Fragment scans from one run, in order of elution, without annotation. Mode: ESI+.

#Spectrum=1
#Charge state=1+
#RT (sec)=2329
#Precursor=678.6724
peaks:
(662.4500,167)
(661.4896,898)
(660.4648,296)
(646.6204,40)
(643.5242,45)
(623.4242,52)
(622.4590,54)
(620.5423,46)
(619.3654,39)
(618.5198,43)
(617.6435,23)
(605.5030,25)
(604.6536,21)
(593.6263,39)
(590.5370,23)
(575.6126,20)
(573.3494,24)
(565.5638,22)
(549.3771,23)
(535.3641,24)
(533.5109,38)
(469.8481,33)
(367.2715,42)
(323.3065,39)
(313.2812,26)
(312.3059,1000)
(184.9958,25)
(184.0641,100)

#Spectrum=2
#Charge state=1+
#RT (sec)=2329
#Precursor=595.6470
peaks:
(540.2573,28)
(539.2538,1000)
(511.2126,34)
(483.2630,184)
(483.1915,213)
(389.1450,25)
(184.0722,30)
(108.0439,36)

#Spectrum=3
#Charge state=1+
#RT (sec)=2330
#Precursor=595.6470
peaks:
(587.4067,22)
(579.2437,30)
(578.5145,118)
(577.4787,247)
(565.2695,21)
(563.3926,42)
(551.4567,20)
(540.3037,334)
(539.3154,1000)
(537.5011,44)
(535.3752,82)
(511.4857,20)
(502.2341,25)
(483.3003,39)
(479.4094,23)
(365.3906,22)
(255.1778,23)

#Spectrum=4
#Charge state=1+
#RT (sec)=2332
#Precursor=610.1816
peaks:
(418.9940,164)
(415.0351,61)
(400.9837,273)
(359.0285,25)
(355.0690,795)
(344.9758,155)
(339.0361,28)
(326.9651,34)
(299.0609,458)
(285.0088,1000)
(281.0504,295)
(268.9780,32)
(266.9984,159)
(239.0943,296)
(225.0423,75)
(221.0838,536)
(167.0550,120)
(149.0445,469)
(147.0654,37)

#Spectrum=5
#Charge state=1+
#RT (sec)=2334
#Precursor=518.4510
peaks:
(503.6029,50)
(501.4459,241)
(500.4946,164)
(486.4426,21)
(483.3653,40)
(476.4502,24)
(473.2862,106)
(462.4336,24)
(444.4197,22)
(407.2464,50)
(406.3564,1000)
(405.3627,135)
(389.4035,21)
(364.4247,36)
(363.4263,103)
(291.2456,60)
(277.2093,25)
(264.2992,52)
(251.2193,39)

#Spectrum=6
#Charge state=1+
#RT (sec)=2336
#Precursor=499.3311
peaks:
(499.3324,161)
(443.2694,1000)
(387.2073,139)

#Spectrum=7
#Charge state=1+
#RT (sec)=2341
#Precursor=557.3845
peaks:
(548.9542,100)
(548.3348,30)
(540.4346,359)
(539.4877,600)
(538.5362,184)
(525.5001,46)
(522.4307,55)
(521.4769,29)
(520.6299,35)
(515.4641,44)
(513.6746,41)
(511.7322,28)
(511.0670,32)
(502.8007,40)
(501.3741,1000)
(500.4510,45)
(499.3079,86)
(497.3850,101)
(494.4953,30)
(483.3496,31)
(469.4621,42)
(445.3817,60)
(427.5118,33)
(426.7001,32)
(399.2907,42)
(372.2499,41)
(371.2166,74)
(283.3282,45)

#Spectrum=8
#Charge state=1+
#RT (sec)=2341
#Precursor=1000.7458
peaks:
(255.2307,1000)
(227.1997,970)

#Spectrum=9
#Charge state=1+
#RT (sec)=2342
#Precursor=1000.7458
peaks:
(983.7582,114)
(387.3160,57)
(359.2198,48)
(299.1765,59)
(271.2723,49)
(256.0213,30)
(255.1586,1000)
(227.1485,608)

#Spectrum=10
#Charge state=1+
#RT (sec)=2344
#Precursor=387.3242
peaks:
(369.3306,121)
(331.1300,61)
(243.1745,22)
(219.0907,86)
(201.0929,1000)
(173.0694,85)

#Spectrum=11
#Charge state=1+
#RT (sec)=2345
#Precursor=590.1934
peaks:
(590.1931,1000)
(572.0888,44)
(387.3309,34)
(346.3799,35)
(312.3246,66)
(291.2300,240)
(247.2044,156)
(246.0522,37)
(235.7316,39)
(235.2867,40)
(206.1908,35)
(177.1118,83)
(165.0902,127)
(160.2027,37)
(147.0789,46)
(133.0853,370)
(123.1164,44)
(121.0640,137)
(114.0386,42)
(111.9552,36)
(106.8741,41)
(100.8974,36)

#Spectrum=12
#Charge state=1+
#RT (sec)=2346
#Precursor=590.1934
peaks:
(574.6089,22)
(573.4862,1000)
(572.6063,460)
(571.6321,215)
(555.5724,45)
(554.9227,36)
(547.6677,23)
(533.6500,42)
(532.5688,72)
(531.5533,50)
(530.5759,76)
(529.5951,81)
(528.6542,22)
(527.5341,23)
(501.5662,26)
(489.5199,29)
(449.4987,28)
(387.3935,21)
(377.2173,20)
(323.3087,29)

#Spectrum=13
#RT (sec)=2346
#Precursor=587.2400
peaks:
(570.1529,1000)
(569.0413,186)
(551.4531,24)
(531.3682,41)
(529.6058,62)
(527.5632,43)
(499.3539,24)
(485.5428,35)
(428.3244,20)
(342.0832,67)
(341.0970,23)
(340.0335,43)
(212.1709,46)
(211.2343,148)

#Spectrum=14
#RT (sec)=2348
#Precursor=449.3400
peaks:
(433.1228,28)
(432.2220,108)
(431.4275,1000)
(430.4469,36)
(421.4665,25)
(419.3322,59)
(417.4495,30)
(413.4241,103)
(407.4513,47)
(403.4556,61)
(393.1951,108)
(391.3800,77)
(389.4145,66)
(361.4211,30)
(319.3441,23)
(309.3689,28)
(281.2554,25)
(277.1986,28)
(205.0733,23)
(193.1265,26)
(183.0826,175)
(179.1299,25)
(165.0522,292)
(151.1495,24)
(148.0532,31)
(147.0859,64)
(134.9194,38)
(123.1306,44)

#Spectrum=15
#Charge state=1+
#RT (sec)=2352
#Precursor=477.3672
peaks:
(469.1290,26)
(460.3356,265)
(459.4563,1000)
(458.5239,85)
(447.4879,23)
(445.3753,59)
(441.3826,99)
(433.3348,39)
(432.4232,30)
(431.4249,64)
(421.4001,90)
(420.4440,24)
(419.3993,85)
(418.3575,33)
(417.2232,51)
(415.7478,41)
(403.4483,39)
(393.2854,41)
(389.3370,29)
(351.3927,48)
(337.3119,26)
(268.2686,99)
(209.1921,59)
(193.0578,27)
(151.1413,39)
(149.1006,25)
(122.9800,31)
(109.1223,31)

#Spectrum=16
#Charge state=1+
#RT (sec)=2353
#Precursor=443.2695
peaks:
(426.4396,60)
(425.3687,94)
(388.1620,54)
(387.2270,1000)
(331.2638,21)

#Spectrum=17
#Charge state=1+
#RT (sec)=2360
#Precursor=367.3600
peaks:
(350.1810,112)
(349.3423,1000)
(335.3036,37)
(331.3694,183)
(321.3454,47)
(311.2771,107)
(309.2219,50)
(307.2607,42)
(297.2507,116)
(295.2840,30)
(283.2625,116)
(269.2336,94)
(265.2065,41)
(255.1946,109)
(253.2117,29)
(241.1754,92)
(227.1626,101)
(223.1856,33)
(213.1634,45)
(199.1395,61)
(195.2230,31)
(191.2372,31)
(185.1929,29)
(171.1971,34)
(163.1544,29)
(139.1182,29)
(124.9827,41)
(123.0606,46)

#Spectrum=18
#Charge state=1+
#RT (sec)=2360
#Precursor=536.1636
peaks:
(517.4717,21)
(503.1072,29)
(415.0355,504)
(359.0277,169)
(355.0693,27)
(344.9756,211)
(341.0168,104)
(326.9647,55)
(299.0610,1000)
(281.0505,680)
(239.0944,63)
(225.0424,39)
(223.0631,102)
(221.0839,119)
(167.0550,145)
(149.0445,571)
(147.0654,44)

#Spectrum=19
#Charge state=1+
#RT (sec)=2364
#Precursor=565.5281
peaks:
(548.4448,348)
(547.5913,1000)
(546.9265,78)
(534.3400,30)
(533.4542,125)
(529.5609,133)
(521.3788,55)
(519.4876,74)
(509.4208,94)
(507.5239,359)
(506.7298,60)
(505.3988,264)
(492.4772,38)
(491.4627,73)
(489.4422,51)
(463.3810,41)
(447.3458,60)
(435.3563,89)
(432.9811,34)
(417.4807,61)
(407.2978,57)
(393.4255,29)
(351.4352,30)
(345.2816,29)
(309.2324,50)
(281.2001,43)
(268.1883,37)
(267.2229,40)

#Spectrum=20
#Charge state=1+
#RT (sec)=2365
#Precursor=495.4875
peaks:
(478.4065,322)
(477.4059,1000)
(463.4952,55)
(459.4621,149)
(451.4240,80)
(449.4647,52)
(448.5286,44)
(440.2976,44)
(439.4003,199)
(437.3599,93)
(436.3806,108)
(435.3704,258)
(433.3805,41)
(422.3160,37)
(421.3073,76)
(407.2854,41)
(394.3678,42)
(381.1176,49)
(365.2755,58)
(341.3857,45)
(335.2947,39)
(323.2495,56)
(309.3378,274)
(308.3753,131)
(305.2318,39)
(267.2303,42)
(227.2460,59)
(226.2275,38)

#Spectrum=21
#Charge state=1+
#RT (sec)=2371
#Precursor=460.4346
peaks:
(443.2915,290)
(442.4223,282)
(441.6515,33)
(425.2984,52)
(424.4050,31)
(415.3714,55)
(404.2819,178)
(403.3860,49)
(402.4744,41)
(400.1390,86)
(385.2335,23)
(383.3085,49)
(375.1143,53)
(359.2638,64)
(338.3282,27)
(191.1064,47)
(177.1606,26)
(165.0807,27)
(163.1954,42)
(149.1885,40)
(139.1648,41)
(131.0384,1000)
(127.1660,42)
(125.1294,54)
(123.1376,29)
(113.0420,250)
(97.1309,24)
(85.0282,26)

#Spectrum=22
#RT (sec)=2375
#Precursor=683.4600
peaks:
(674.7131,106)
(666.4525,1000)
(665.5400,503)
(664.7873,78)
(651.5225,66)
(647.5886,99)
(639.3878,64)
(625.4408,293)
(624.5298,701)
(623.5417,214)
(607.2355,89)
(598.4015,94)
(585.5569,112)
(571.4584,65)
(563.4904,197)
(552.7068,351)
(551.4305,69)
(520.5731,77)
(502.5719,95)
(429.1640,439)
(427.2580,69)
(395.2605,90)
(355.1042,77)
(351.2448,133)
(340.9875,66)
(309.2459,64)
(284.2829,86)
(265.3310,71)

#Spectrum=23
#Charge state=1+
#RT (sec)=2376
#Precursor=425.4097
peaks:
(408.3896,199)
(407.3700,1000)
(389.4745,118)
(384.2860,29)
(383.3392,40)
(380.3602,25)
(379.2654,40)
(371.4305,39)
(369.3128,168)
(367.3039,108)
(366.3732,92)
(365.3034,224)
(363.4204,27)
(351.3504,75)
(349.4035,32)
(337.3644,125)
(335.3047,25)
(327.3757,39)
(313.3487,30)
(309.3087,30)
(295.2079,47)
(267.3095,34)
(253.2364,32)
(195.0843,25)
(155.1175,45)
(153.1996,30)
(125.0677,26)
(123.0991,43)

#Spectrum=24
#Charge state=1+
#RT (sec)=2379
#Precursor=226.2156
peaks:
(209.2214,120)
(208.1557,273)
(190.2251,59)
(167.2133,1000)
(166.1336,537)
(155.2011,65)

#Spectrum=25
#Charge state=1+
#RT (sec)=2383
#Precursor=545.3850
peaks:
(528.3953,111)
(527.4319,1000)
(526.5423,181)
(513.3250,53)
(510.3767,46)
(509.5904,63)
(501.4997,47)
(500.3896,274)
(499.4747,80)
(489.3031,500)
(488.5273,119)
(487.4088,56)
(486.4775,48)
(485.3664,124)
(484.7072,25)
(471.3546,223)
(469.3503,36)
(457.3815,68)
(443.5190,30)
(432.4069,26)
(415.3690,43)
(414.4097,39)
(399.3233,36)
(397.2074,34)
(387.2104,29)
(383.2270,28)
(306.2701,34)
(214.9218,25)

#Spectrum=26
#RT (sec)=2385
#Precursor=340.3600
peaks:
(340.3615,1000)
(325.0941,17)
(323.3000,475)
(322.2675,292)
(312.2018,29)
(311.3331,733)
(305.3291,140)
(304.2224,56)
(298.3025,41)
(296.3304,204)
(294.2403,26)
(285.1727,15)
(284.2687,453)
(282.1887,47)
(281.2257,21)
(280.2856,144)
(270.1921,35)
(266.3285,15)
(265.1352,19)
(256.2408,25)
(251.1931,16)
(242.1557,20)
(209.2198,24)
(197.1736,17)
(183.1909,17)
(137.1188,20)
(125.0309,16)
(88.1015,16)

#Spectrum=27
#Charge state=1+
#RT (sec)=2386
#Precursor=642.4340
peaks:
(625.4930,1000)
(624.8162,100)
(607.5857,24)
(606.9272,24)
(584.6572,22)
(519.4056,290)
(501.4103,108)
(413.3851,30)

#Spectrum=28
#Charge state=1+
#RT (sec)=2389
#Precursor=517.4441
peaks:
(502.4341,138)
(500.4947,28)
(499.4146,159)
(461.4473,37)
(459.3069,22)
(445.4152,47)
(406.1186,64)
(405.3152,1000)
(363.3346,190)
(251.2293,23)

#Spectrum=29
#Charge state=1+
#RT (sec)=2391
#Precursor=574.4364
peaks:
(557.4339,417)
(556.5422,1000)
(555.5884,362)
(542.5267,176)
(539.5822,145)
(538.5490,119)
(537.6054,115)
(530.6102,62)
(529.4870,65)
(528.5418,81)
(518.3295,84)
(517.4782,91)
(516.5802,166)
(515.4568,83)
(514.5223,92)
(513.7422,55)
(511.5659,60)
(498.4743,103)
(490.3705,96)
(489.4721,87)
(487.4266,365)
(472.4420,70)
(470.4885,68)
(462.5498,96)
(431.5152,55)
(419.4420,77)
(308.2477,124)
(235.2298,67)

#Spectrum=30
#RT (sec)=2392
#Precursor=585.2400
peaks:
(568.7451,35)
(567.9939,1000)
(566.5876,101)
(553.4763,98)
(552.4733,166)
(549.4081,22)
(529.4040,44)
(528.3813,22)
(527.4027,53)
(526.3417,23)
(525.3669,39)
(521.4709,20)
(511.3705,23)
(509.4432,23)
(497.4402,22)
(495.3183,20)
(475.2913,33)
(472.4348,48)
(471.5494,22)
(419.2896,27)
(371.3051,48)
(339.9920,128)
(285.2897,25)
(284.3197,22)
(247.1290,25)
(211.1144,172)

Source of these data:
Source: Homo sapiens
Mass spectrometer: LTQ Orbitrap Velos
Study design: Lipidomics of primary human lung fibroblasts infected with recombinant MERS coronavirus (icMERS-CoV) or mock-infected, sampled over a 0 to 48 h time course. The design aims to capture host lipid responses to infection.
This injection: time: 36 h; treatment: mock infection (control); material: primary lung fibroblasts; method: lipidomics LC-MS/MS, HSST3 column, positive mode
Data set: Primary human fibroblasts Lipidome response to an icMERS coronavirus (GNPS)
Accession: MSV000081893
